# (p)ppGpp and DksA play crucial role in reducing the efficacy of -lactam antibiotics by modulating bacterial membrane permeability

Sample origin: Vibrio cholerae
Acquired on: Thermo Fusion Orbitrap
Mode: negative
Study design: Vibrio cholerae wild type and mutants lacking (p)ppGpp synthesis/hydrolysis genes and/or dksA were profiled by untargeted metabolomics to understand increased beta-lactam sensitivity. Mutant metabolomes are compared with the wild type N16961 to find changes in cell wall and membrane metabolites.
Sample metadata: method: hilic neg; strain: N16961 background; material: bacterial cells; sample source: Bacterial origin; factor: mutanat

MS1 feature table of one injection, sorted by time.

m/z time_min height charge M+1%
135.8946 1.06 6.1e4 - -
239.2020 1.06 5.4e4 - -
227.2017 1.09 5.1e7 1 15
374.2450 1.09 2.9e7 1 23
434.2661 1.09 2.8e7 1 25
389.2910 1.09 1.5e7 1 22
417.3223 1.09 6.9e6 1 25
420.2505 1.09 6.3e6 1 23
269.2123 1.09 3.0e6 1 16
602.4539 1.09 2.5e6 1 37
410.2217 1.09 2.2e6 1 23
417.2510 1.09 1.8e6 1 24
375.2751 1.09 1.7e6 1 22
365.2465 1.09 1.4e6 - -
403.3066 1.09 1.1e6 1 26
557.4787 1.09 1.1e6 - -
199.1704 1.09 9.8e5 1 12
137.0243 1.09 8.3e5 - -
225.1862 1.09 6.5e5 1 14
361.1874 1.09 5.6e5 - -
325.1788 1.09 5.6e5 1 20
301.1662 1.09 5.3e5 - -
372.2758 1.09 5.0e5 - -
171.0120 1.09 4.4e5 - -
367.2437 1.09 4.2e5 - -
361.2599 1.09 3.4e5 - -
400.3070 1.09 2.9e5 1 27
749.4974 1.09 2.8e5 1 53
785.4742 1.09 2.8e5 - -
213.1861 1.09 2.7e5 - -
347.1716 1.09 2.5e5 - -
543.2237 1.09 2.3e5 1 30
243.1967 1.09 2.3e5 - -
311.1632 1.09 1.6e5 - -
211.1340 1.09 1.4e5 - -
299.2592 1.09 1.3e5 1 16
221.1549 1.09 1.3e5 - -
277.1662 1.09 1.2e5 - -
559.2914 1.09 1.2e5 - -
273.2073 1.09 1.2e5 - -
136.8915 1.09 1.1e5 - -
642.4095 1.09 1.0e5 - -
267.1968 1.09 9.5e4 - -
787.4702 1.09 9.3e4 - -
643.4346 1.09 8.6e4 1 31
297.0473 1.09 8.6e4 - -
241.0567 1.09 7.9e4 - -
223.1704 1.09 7.8e4 - -
674.4668 1.09 7.1e4 2 45
473.2182 1.11 6.1e6 1 29
197.1547 1.11 9.8e5 1 14
459.2025 1.11 9.8e5 1 29
239.0597 1.11 7.6e5 - -
82.9539 1.11 5.2e5 - -
241.1810 1.11 4.2e5 - -
293.1760 1.11 3.6e5 - -
456.2029 1.11 2.6e5 - -
223.0285 1.11 2.4e5 - -
445.1997 1.11 1.3e5 - -
575.2865 1.11 1.2e5 - -
515.2651 1.11 1.1e5 1 39
240.0593 1.11 1.1e5 - -
179.0713 1.11 8.0e4 - -
672.4554 1.11 7.3e4 2 89
529.2444 1.11 7.2e4 - -
185.1547 1.11 7.0e4 - -
215.1653 1.14 3.6e5 - -
171.1390 1.14 2.8e5 - -
270.2077 1.14 2.4e5 - -
465.1686 1.14 8.6e4 - -
152.0352 1.14 7.2e4 - -
183.1026 1.14 6.1e4 - -
163.0400 1.14 6.0e4 - -
489.2130 1.17 9.4e5 1 29
509.2885 1.17 8.8e5 1 27
437.2406 1.17 5.2e5 1 21
165.0407 1.17 4.2e5 - -
157.1233 1.17 3.7e5 1 10
151.0399 1.17 3.2e5 - -
213.1497 1.17 2.3e5 - -
475.1974 1.17 2.0e5 - -
673.4632 1.17 1.9e5 2 69
686.9729 1.17 1.4e5 1 28
225.0621 1.17 1.3e5 - -
110.9578 1.17 1.3e5 - -
267.1140 1.17 8.4e4 - -
445.1869 1.17 7.8e4 - -
182.0458 1.17 6.5e4 - -
472.1978 1.17 5.4e4 - -
481.2573 1.20 5.1e6 1 25
483.2728 1.20 1.6e6 1 25
129.0555 1.20 1.5e6 - -
121.0293 1.20 5.0e5 - -
253.1447 1.20 3.7e5 - -
144.0453 1.20 2.0e5 - -
788.5089 1.20 1.4e5 - -
163.0763 1.20 1.0e5 - -
144.1109 1.20 9.1e4 - -
115.0035 1.20 8.7e4 - -
195.8108 1.20 6.8e4 - -
395.2808 1.20 5.7e4 - -
505.2081 1.20 5.4e4 - -
455.2417 1.23 4.8e5 1 22
187.1339 1.23 9.5e4 - -
435.2026 1.26 6.6e5 1 23
115.0399 1.26 2.8e5 - -
421.1870 1.26 1.4e5 - -
742.5396 1.26 1.3e5 1 39
285.1263 1.26 9.8e4 - -
149.0606 1.26 9.6e4 - -
728.5238 1.26 8.1e4 1 51
129.0919 1.26 5.4e4 - -
688.4922 1.29 6.4e6 1 40
714.5080 1.29 3.0e6 1 43
686.4769 1.29 2.4e6 1 41
662.4769 1.29 2.4e6 1 39
450.2628 1.29 2.3e6 1 23
452.2783 1.29 1.0e6 1 22
660.4612 1.29 7.0e5 1 36
478.2940 1.29 5.3e5 1 24
348.2757 1.29 3.8e5 - -
716.5241 1.29 3.8e5 1 46
297.1345 1.29 3.0e5 - -
424.2471 1.29 2.6e5 1 19
131.0712 1.29 2.2e5 - -
411.1582 1.29 2.2e5 - -
333.1112 1.29 1.8e5 - -
165.0556 1.29 1.4e5 - -
357.1557 1.29 1.4e5 - -
229.0289 1.29 1.3e5 - -
135.0450 1.29 1.2e5 - -
211.0105 1.29 1.1e5 - -
171.1026 1.29 1.1e5 - -
634.4457 1.29 1.0e5 1 34
115.0763 1.29 1.0e5 - -
334.2601 1.29 9.4e4 - -
101.0606 1.29 9.0e4 - -
362.2218 1.29 8.6e4 - -
343.1400 1.29 7.8e4 - -
283.1189 1.29 5.9e4 - -
128.0174 1.32 5.8e4 - -
398.2662 1.35 2.4e6 1 22
511.3502 1.35 7.2e5 1 26
497.3346 1.35 5.8e5 1 27
600.3900 1.35 4.5e5 1 31
149.0276 1.35 2.3e5 1 6
624.4345 1.35 1.4e5 1 31
381.2509 1.35 1.2e5 1 23
610.4188 1.35 1.0e5 1 30
384.2505 1.38 2.0e6 1 21
285.1822 1.38 2.0e6 1 14
271.1665 1.38 1.9e6 1 14
487.3059 1.38 1.6e6 1 25
338.2451 1.38 2.2e5 1 19
117.0555 1.38 1.2e5 - -
342.0879 1.38 1.1e5 1 12
268.1669 1.38 8.6e4 1 13
420.1692 1.38 7.5e4 1 18
418.1713 1.38 6.8e4 1 22
374.2218 1.41 4.0e6 1 20
225.1609 1.41 2.3e5 1 13
134.0471 1.41 1.3e5 1 5
296.0824 1.41 1.3e5 1 13
217.0031 1.41 9.7e4 1 8
87.0086 1.41 6.5e4 - -
426.2612 1.41 6.0e4 1 29
261.1377 1.44 1.3e6 1 13
356.1036 1.44 2.3e5 1 12
514.3247 1.44 1.5e5 1 25
147.0661 1.47 5.6e5 1 6
142.9751 1.47 2.8e5 1 3
141.0168 1.47 2.7e5 1 5
401.2407 1.47 2.3e5 1 22
128.9594 1.47 6.8e4 - -
127.0011 1.47 6.7e4 - -
197.8079 1.53 2.1e5 - -
195.8108 1.53 1.8e5 - -
199.8050 1.53 1.0e5 - -
257.8193 1.53 9.9e4 - -
255.8222 1.53 9.1e4 - -
125.0355 1.53 8.1e4 - -
153.8685 1.53 6.0e4 - -
160.8419 1.56 2.8e5 - -
116.9284 1.56 1.2e5 - -
258.7643 1.56 1.2e5 - -
332.6970 1.56 1.2e5 - -
334.6942 1.56 1.0e5 - -
256.7672 1.56 8.6e4 - -
164.8360 1.56 8.4e4 - -
260.7615 1.56 7.2e4 - -
330.6998 1.56 6.4e4 - -
134.8945 1.59 6.4e5 - -
332.0592 1.59 5.7e5 1 12
162.8390 1.59 2.6e5 - -
136.8915 1.59 2.0e5 - -
162.8422 1.59 1.2e5 - -
164.8394 1.59 1.1e5 - -
220.9711 1.59 9.4e4 - -
182.8345 1.59 8.9e4 - -
184.8315 1.59 8.6e4 - -
241.1195 1.59 8.1e4 1 13
135.8946 1.59 6.8e4 - -
170.9968 1.59 5.5e4 - -
293.0548 1.59 5.3e4 - -
309.0842 1.62 2.3e5 1 13
345.0609 1.62 6.4e4 1 14
165.0192 1.73 8.6e5 1 9
111.0198 1.73 5.1e5 1 4
121.0293 1.73 2.9e5 1 8
166.0509 1.73 5.5e4 - -
182.0225 1.76 8.0e4 - -
838.0066 1.97 1.3e5 1 44
409.9864 1.97 5.8e4 1 43
837.5071 1.97 5.7e4 1 74
87.9724 2.00 1.9e5 - -
193.9791 2.00 1.5e5 - -
125.9462 2.00 1.3e5 - -
89.9695 2.00 1.3e5 - -
836.0096 2.00 1.0e5 2 57
462.9896 2.00 8.1e4 1 45
694.6675 2.00 7.1e4 - -
836.6752 2.00 7.1e4 3 95
695.3331 2.00 6.7e4 1 17
838.6722 2.00 6.7e4 3 89
329.4829 2.00 6.7e4 - -
694.0017 2.00 6.4e4 1 15
498.9908 2.00 5.6e4 - -
142.9728 2.03 4.0e5 - -
70.9459 2.03 4.0e5 - -
140.9757 2.03 3.9e5 - -
72.9429 2.03 3.3e5 - -
195.9761 2.03 2.0e5 - -
123.9491 2.03 1.3e5 - -
144.9698 2.03 1.2e5 - -
197.9732 2.03 1.0e5 - -
80.9747 2.03 8.2e4 - -
94.9903 2.03 6.7e4 - -
74.9400 2.03 6.3e4 - -
301.9828 2.03 6.0e4 - -
330.4815 2.03 5.7e4 - -
328.4844 2.03 5.6e4 - -
499.6565 2.03 5.3e4 - -
719.4875 2.09 1.1e5 1 43
117.0192 2.09 9.2e4 - -
410.2218 2.09 9.2e4 - -
197.0125 2.09 7.2e4 - -
452.2785 2.09 6.3e4 - -
434.2663 2.09 5.3e4 - -
108.9018 2.12 9.1e5 - -
110.8988 2.12 6.2e5 - -
450.2628 2.12 1.2e5 1 24
112.8959 2.12 1.0e5 - -
144.0301 2.12 8.2e4 - -
241.1195 2.12 6.7e4 - -
325.1845 2.12 5.9e4 - -
229.1558 2.12 5.6e4 - -
115.0399 2.12 5.5e4 - -
101.0242 2.15 7.2e5 1 4
298.0701 2.15 3.9e5 1 10
360.0718 2.15 3.2e5 1 12
92.9278 2.15 1.8e5 - -
227.1038 2.15 1.4e5 1 9
162.8422 2.15 1.3e5 - -
164.8394 2.15 1.1e5 - -
94.9249 2.15 1.1e5 - -
182.8345 2.15 1.1e5 - -
184.8315 2.15 9.2e4 - -
220.9710 2.15 7.2e4 - -
122.0246 2.18 3.7e6 1 6
332.6970 2.18 1.5e5 - -
258.7643 2.18 1.4e5 - -
116.9284 2.18 1.3e5 - -
334.6942 2.18 1.0e5 - -
256.7672 2.18 8.8e4 - -
330.6998 2.18 7.3e4 - -
260.7615 2.18 7.3e4 - -
600.3901 2.21 2.1e5 1 33
197.8079 2.21 1.1e5 - -
115.0035 2.21 7.9e4 - -
195.9573 2.21 7.3e4 - -
110.9756 2.24 7.3e4 - -
80.9650 2.24 5.5e4 - -
133.0505 2.27 6.2e4 - -
195.8108 2.30 8.1e4 - -
101.0606 2.30 7.7e4 - -
217.0031 2.30 5.8e4 - -
155.0097 2.33 2.5e6 1 6
111.0198 2.33 1.6e6 1 4
145.0505 2.33 1.6e6 1 7
127.0399 2.33 7.5e4 - -
311.0271 2.33 6.8e4 - -
348.9830 2.36 1.3e5 - -
333.0091 2.36 1.2e5 - -
136.0344 2.36 7.9e4 - -
228.9425 2.36 5.8e4 - -
399.0795 2.36 5.8e4 1 16
257.8193 2.42 8.1e4 - -
103.0399 2.42 6.7e4 - -
243.9682 2.42 6.1e4 - -
187.0014 2.42 6.1e4 - -
89.0242 2.44 3.4e6 1 3
162.9569 2.44 1.6e5 - -
217.0120 2.44 1.2e5 - -
255.8222 2.44 7.4e4 - -
134.0471 2.47 2.3e5 1 6
257.0435 2.53 2.7e5 1 9
279.0391 2.56 3.2e5 1 10
302.0663 2.56 1.2e5 - -
282.8965 2.56 5.9e4 - -
135.0311 2.59 1.4e6 - -
142.9751 2.59 2.2e5 - -
243.0624 2.59 9.7e4 1 11
128.9594 2.62 9.6e4 - -
274.0934 2.65 1.5e6 1 12
310.0701 2.65 1.8e5 1 10
337.0891 2.65 9.6e4 1 15
171.0078 2.65 9.1e4 - -
118.9306 2.65 6.5e4 - -
208.9638 2.65 5.8e4 - -
127.0011 2.65 5.5e4 - -
324.0951 2.71 3.7e5 1 13
131.0348 2.74 1.7e5 - -
254.0803 2.74 8.1e4 - -
300.1818 2.77 7.4e5 1 17
160.0614 2.77 7.2e5 1 7
218.1034 2.77 6.6e5 1 9
152.9957 2.77 1.1e5 - -
231.1351 2.77 7.4e4 - -
199.0378 2.77 7.3e4 - -
74.0246 2.77 6.1e4 - -
227.1038 2.77 5.7e4 - -
128.0352 2.80 4.6e6 1 5
146.0457 2.80 1.0e6 - -
137.0355 2.80 6.8e5 - -
187.0976 2.80 5.3e5 1 10
257.1508 2.80 2.9e5 - -
75.0086 2.80 2.9e5 - -
193.0717 2.80 2.6e5 1 8
199.0724 2.80 2.4e5 - -
161.0454 2.80 2.3e5 1 7
232.0827 2.80 2.2e5 - -
370.2349 2.80 2.0e5 1 18
144.0665 2.80 1.9e5 - -
217.1194 2.80 1.4e5 - -
116.0352 2.80 1.3e5 - -
229.1195 2.80 1.3e5 - -
191.0561 2.80 1.3e5 - -
187.0724 2.80 1.1e5 - -
132.0301 2.80 1.1e5 - -
258.1461 2.80 1.1e5 - -
211.0014 2.80 1.0e5 - -
163.0611 2.80 1.0e5 - -
171.0662 2.80 9.8e4 - -
201.9679 2.80 9.6e4 - -
225.0882 2.80 9.4e4 - -
93.0456 2.80 9.0e4 - -
188.0928 2.80 9.0e4 - -
283.0686 2.80 8.7e4 - -
133.0505 2.80 8.5e4 - -
171.0298 2.80 8.1e4 - -
165.0225 2.80 7.4e4 - -
201.1245 2.80 6.5e4 - -
243.1352 2.80 6.3e4 - -
209.0126 2.80 5.8e4 - -
142.0508 2.80 5.7e4 - -
177.0404 2.83 1.1e6 1 7
105.0192 2.83 9.8e5 1 3
149.0454 2.83 6.8e5 1 6
87.0086 2.83 1.9e5 - -
227.1402 2.83 1.1e5 1 9
127.0400 2.83 9.8e4 - -
185.0568 2.83 9.6e4 - -
359.1251 2.83 6.5e4 - -
159.0298 2.83 6.2e4 - -
483.3190 2.83 5.3e4 - -
215.0674 2.86 5.6e5 1 9
165.0193 2.86 1.7e5 1 9
340.0723 2.86 7.7e4 - -
165.0404 2.86 6.3e4 - -
237.0915 2.89 2.9e5 1 7
173.0818 2.89 1.8e5 1 8
311.1688 2.89 7.4e4 1 18
450.3591 2.92 8.2e5 - -
108.9018 2.92 2.0e5 - -
110.8988 2.92 1.3e5 - -
96.9696 2.92 7.1e4 - -
155.0016 2.92 5.7e4 - -
422.3278 2.95 1.9e6 1 27
408.3122 2.95 4.3e5 - -
110.0358 2.95 3.9e5 1 5
152.9862 2.98 1.7e5 - -
228.9079 3.01 6.3e4 - -
117.0192 3.04 1.4e7 1 4
73.0293 3.04 1.4e6 1 3
273.0020 3.04 6.3e5 1 8
490.2812 3.04 4.2e5 1 30
99.0086 3.04 3.8e5 1 5
190.9519 3.04 1.8e5 1 4
257.0280 3.04 9.1e4 1 7
466.2368 3.04 6.3e4 - -
